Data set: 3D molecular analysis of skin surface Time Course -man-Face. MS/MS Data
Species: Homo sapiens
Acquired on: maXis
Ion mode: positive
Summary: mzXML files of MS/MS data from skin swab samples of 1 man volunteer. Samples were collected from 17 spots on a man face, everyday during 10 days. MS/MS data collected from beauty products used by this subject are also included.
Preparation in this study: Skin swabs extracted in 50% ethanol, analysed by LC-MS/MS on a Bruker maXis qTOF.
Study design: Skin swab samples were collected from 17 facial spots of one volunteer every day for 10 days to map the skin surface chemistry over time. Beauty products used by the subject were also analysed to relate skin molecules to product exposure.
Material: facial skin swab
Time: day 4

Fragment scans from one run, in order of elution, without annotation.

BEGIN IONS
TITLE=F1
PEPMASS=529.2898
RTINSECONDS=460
142.936 100
461.190 94
259.197 76
151.031 61
527.322 60
497.325 59
175.108 57
512.444 55
167.070 54
239.150 51
420.077 51
514.361 51
295.157 50
425.311 50
449.319 50
449.353 50
409.107 49
459.310 49
513.269 49
362.266 46
450.325 46
509.313 46
END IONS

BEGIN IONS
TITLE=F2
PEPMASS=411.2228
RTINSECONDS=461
409.241 100
370.194 90
312.210 74
408.299 71
209.112 69
353.290 68
302.226 66
132.979 65
281.175 60
313.199 58
409.168 58
409.288 55
274.032 48
351.201 48
332.291 45
326.893 42
140.994 40
345.240 39
409.213 39
END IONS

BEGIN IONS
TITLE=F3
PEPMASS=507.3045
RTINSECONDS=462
427.343 100
428.343 32
231.101 19
281.221 17
255.227 17
505.322 16
359.243 15
464.435 15
437.194 13
313.224 12
493.384 12
430.346 12
505.355 12
313.160 11
349.231 11
309.277 10
405.353 10
234.234 9
505.111 9
429.067 8
421.507 8
445.229 8
END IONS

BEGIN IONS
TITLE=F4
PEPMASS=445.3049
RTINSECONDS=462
313.210 100
307.191 77
443.177 71
423.168 56
122.975 53
163.125 53
430.392 53
139.068 49
443.313 47
257.218 41
384.440 37
377.258 33
388.336 29
388.164 14
388.807 14
END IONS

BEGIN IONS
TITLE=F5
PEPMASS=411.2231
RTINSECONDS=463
301.210 100
142.940 54
366.275 45
249.215 43
300.202 43
325.210 42
394.360 42
327.173 41
409.265 37
143.017 35
345.228 35
353.143 34
210.086 32
278.212 32
280.767 32
409.341 29
347.748 28
382.938 28
394.411 27
165.123 27
264.181 27
351.227 26
END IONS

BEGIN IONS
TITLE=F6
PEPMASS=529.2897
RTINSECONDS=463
527.380 100
449.385 86
504.296 82
239.089 68
295.137 67
80.042 65
347.254 64
514.462 61
450.401 59
91.054 56
413.260 56
354.408 55
387.242 55
275.143 53
345.236 48
527.344 48
315.217 45
405.288 45
328.225 44
527.449 42
275.807 41
472.993 41
END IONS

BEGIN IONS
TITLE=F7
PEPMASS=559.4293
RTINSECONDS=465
301.216 100
181.074 84
296.170 80
423.305 77
255.264 73
538.664 72
557.366 69
302.219 67
556.315 67
557.610 62
420.880 61
519.578 59
557.328 58
288.926 56
554.292 55
347.249 53
473.125 53
557.220 47
469.112 45
490.354 42
115.059 41
421.321 39
END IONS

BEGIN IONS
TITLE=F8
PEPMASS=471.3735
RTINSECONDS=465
405.299 100
464.764 72
94.043 71
313.283 63
469.353 61
126.971 60
272.254 54
363.191 54
469.293 54
347.238 51
285.223 50
334.819 46
401.302 46
429.152 46
123.081 42
243.140 42
353.202 42
463.319 42
369.316 39
389.827 35
408.909 32
412.123 32
END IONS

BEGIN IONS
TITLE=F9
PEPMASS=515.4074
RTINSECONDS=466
513.351 100
449.192 50
436.244 44
365.691 41
354.253 39
427.270 39
499.310 37
148.117 35
251.226 34
349.274 34
373.247 32
451.139 31
455.313 31
371.257 30
379.316 30
353.935 28
451.308 28
415.291 27
225.016 24
375.276 23
395.787 23
263.279 19
END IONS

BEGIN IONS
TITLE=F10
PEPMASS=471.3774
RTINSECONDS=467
353.961 100
351.300 85
469.309 84
162.131 77
265.233 77
259.876 65
301.212 61
405.307 56
469.409 55
102.101 53
455.355 44
247.113 31
END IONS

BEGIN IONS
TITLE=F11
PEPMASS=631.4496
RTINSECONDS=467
628.902 100
628.408 94
629.406 40
589.342 23
301.210 22
628.314 16
157.090 14
570.847 14
610.423 14
181.082 14
629.901 14
628.538 13
296.197 13
426.349 13
629.478 13
226.961 12
595.464 12
628.464 12
626.619 12
351.289 12
391.298 12
371.261 11
END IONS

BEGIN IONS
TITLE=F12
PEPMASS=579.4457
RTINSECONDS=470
301.207 100
302.215 40
133.084 36
577.396 36
124.112 33
254.213 33
184.883 31
437.284 31
479.311 30
221.128 29
468.522 29
322.148 28
576.554 28
437.176 27
577.432 27
300.294 25
563.406 25
573.895 24
577.491 24
134.087 24
326.215 24
239.175 23
END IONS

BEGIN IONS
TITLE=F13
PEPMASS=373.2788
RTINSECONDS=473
371.162 100
356.073 88
371.227 88
370.288 79
150.047 74
371.254 72
341.312 70
371.097 67
177.962 30
END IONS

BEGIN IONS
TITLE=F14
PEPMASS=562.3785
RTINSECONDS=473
559.413 100
560.427 74
560.125 64
559.121 57
430.911 49
542.353 46
543.661 42
327.111 41
559.855 38
560.376 36
313.019 35
435.862 34
279.980 33
158.959 32
216.931 29
527.165 29
501.354 28
560.241 27
425.832 24
394.893 23
495.715 21
496.322 19
END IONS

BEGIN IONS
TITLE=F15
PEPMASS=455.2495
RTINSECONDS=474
279.831 100
441.323 96
142.939 94
452.354 85
304.104 83
303.338 81
412.209 81
453.333 81
343.408 74
349.297 72
317.089 68
453.248 68
251.981 66
437.356 62
362.430 60
383.258 55
236.260 49
239.764 43
108.995 32
414.268 28
276.253 13
END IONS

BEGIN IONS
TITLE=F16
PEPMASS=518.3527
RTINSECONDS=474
515.388 100
516.382 62
177.113 35
515.871 28
251.141 27
375.335 27
396.739 27
507.371 26
378.317 26
507.860 24
481.820 23
515.336 23
391.173 23
388.846 21
516.454 21
247.239 20
480.393 20
515.792 20
231.179 19
405.833 19
402.715 18
516.278 18
END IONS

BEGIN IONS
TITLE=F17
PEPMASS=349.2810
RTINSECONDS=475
347.255 100
283.039 76
330.703 70
347.365 70
309.984 67
289.732 63
259.871 57
347.167 54
222.899 49
305.251 49
347.210 49
101.902 46
289.197 41
275.747 40
343.747 39
261.223 37
228.809 33
272.324 33
346.850 33
184.827 24
269.317 21
END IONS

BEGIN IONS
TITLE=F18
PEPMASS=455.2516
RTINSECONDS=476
139.105 100
405.856 93
327.224 85
231.163 78
438.398 78
441.766 78
293.129 75
421.379 73
249.242 69
348.148 65
142.936 60
453.243 60
144.934 58
419.363 58
375.292 55
391.046 53
412.430 53
439.347 53
251.040 49
383.296 47
387.198 47
395.280 47
END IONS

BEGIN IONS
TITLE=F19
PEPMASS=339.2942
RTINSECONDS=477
337.107 100
135.118 60
185.858 59
127.148 56
158.901 52
297.754 50
247.720 49
263.207 48
321.287 48
253.809 45
218.937 39
331.241 38
325.141 35
275.235 33
337.282 30
296.296 29
301.139 23
273.135 17
END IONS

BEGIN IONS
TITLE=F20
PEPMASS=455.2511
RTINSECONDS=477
452.801 100
134.089 97
453.178 78
149.126 74
375.291 74
225.189 71
397.189 71
131.085 69
271.306 69
411.436 69
453.340 67
344.185 66
453.255 66
226.188 62
417.400 62
173.078 60
283.189 60
327.216 60
411.173 60
169.090 59
447.047 59
453.330 59
END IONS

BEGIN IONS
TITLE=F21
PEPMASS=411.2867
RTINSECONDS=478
396.418 100
331.318 67
111.080 56
107.968 40
392.313 40
351.296 38
85.120 36
146.130 36
107.068 34
340.231 34
217.238 33
187.033 32
409.198 32
369.422 32
332.303 31
397.427 30
339.214 28
409.718 28
301.250 27
366.399 24
409.661 21
371.165 18
END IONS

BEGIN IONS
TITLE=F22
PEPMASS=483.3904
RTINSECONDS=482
481.359 100
480.260 23
239.236 22
481.285 21
338.277 21
410.205 20
215.207 20
391.352 18
445.899 18
191.777 17
315.224 17
326.722 17
203.062 16
271.260 16
425.933 15
476.985 14
110.098 14
480.338 13
469.378 12
411.940 11
389.327 10
388.828 10
END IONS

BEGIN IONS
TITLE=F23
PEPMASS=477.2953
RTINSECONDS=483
397.324 100
398.338 28
475.309 23
399.328 21
157.085 14
474.295 14
123.113 12
409.295 11
475.364 11
181.108 11
397.042 11
463.438 10
439.346 10
85.948 10
331.183 10
398.138 9
475.179 9
139.147 9
269.303 9
407.300 8
330.821 7
148.000 6
END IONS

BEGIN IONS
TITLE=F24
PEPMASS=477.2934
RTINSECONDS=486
397.330 100
475.333 90
475.201 80
297.167 53
311.320 48
365.330 47
409.344 45
475.102 45
475.383 43
352.738 40
409.284 39
457.401 34
366.388 33
407.305 33
408.366 33
474.802 31
208.134 30
387.359 30
398.345 29
410.311 28
437.180 28
439.172 28
END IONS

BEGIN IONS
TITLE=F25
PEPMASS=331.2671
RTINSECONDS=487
151.153 100
222.020 91
265.246 73
150.129 60
329.228 55
311.296 53
329.202 53
307.874 38
204.165 35
308.664 31
328.243 16
END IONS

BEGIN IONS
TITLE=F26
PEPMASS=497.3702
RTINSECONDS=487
419.373 100
439.313 99
420.372 71
382.276 58
440.329 56
381.274 52
495.348 41
397.151 35
494.289 35
367.315 34
199.100 32
413.301 31
355.261 30
438.301 30
237.234 29
242.210 29
227.201 28
269.281 28
362.924 28
443.190 28
226.948 27
481.400 27
END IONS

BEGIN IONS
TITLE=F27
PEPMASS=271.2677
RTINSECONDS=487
98.039 100
216.044 94
231.227 82
223.193 78
149.136 74
131.985 69
201.187 58
205.127 57
135.004 52
241.236 51
255.242 51
246.988 45
203.063 43
217.198 43
132.898 42
255.201 37
269.137 15
135.110 9
END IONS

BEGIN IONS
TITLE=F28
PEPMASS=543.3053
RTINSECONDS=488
142.938 100
375.272 37
304.798 37
539.265 36
78.938 32
329.014 32
442.912 30
215.146 30
440.346 30
505.372 29
541.324 29
386.991 28
259.088 27
379.138 26
200.952 25
463.322 25
540.347 25
422.978 22
541.509 22
397.345 21
439.363 21
126.939 21
END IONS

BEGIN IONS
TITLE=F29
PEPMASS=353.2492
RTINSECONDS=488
331.303 100
313.295 92
290.765 71
85.939 66
351.047 64
350.271 63
145.001 62
351.195 62
162.167 61
216.925 61
218.932 61
350.201 55
351.286 55
241.096 54
97.044 51
230.202 51
315.226 50
331.347 50
333.343 50
336.336 47
119.996 46
217.104 46
END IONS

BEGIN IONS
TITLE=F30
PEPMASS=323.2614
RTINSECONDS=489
323.258 100
265.256 45
173.092 33
135.117 32
321.271 28
279.231 23
321.195 23
284.296 22
224.965 20
321.243 20
305.100 18
137.098 16
207.061 9
301.727 6
END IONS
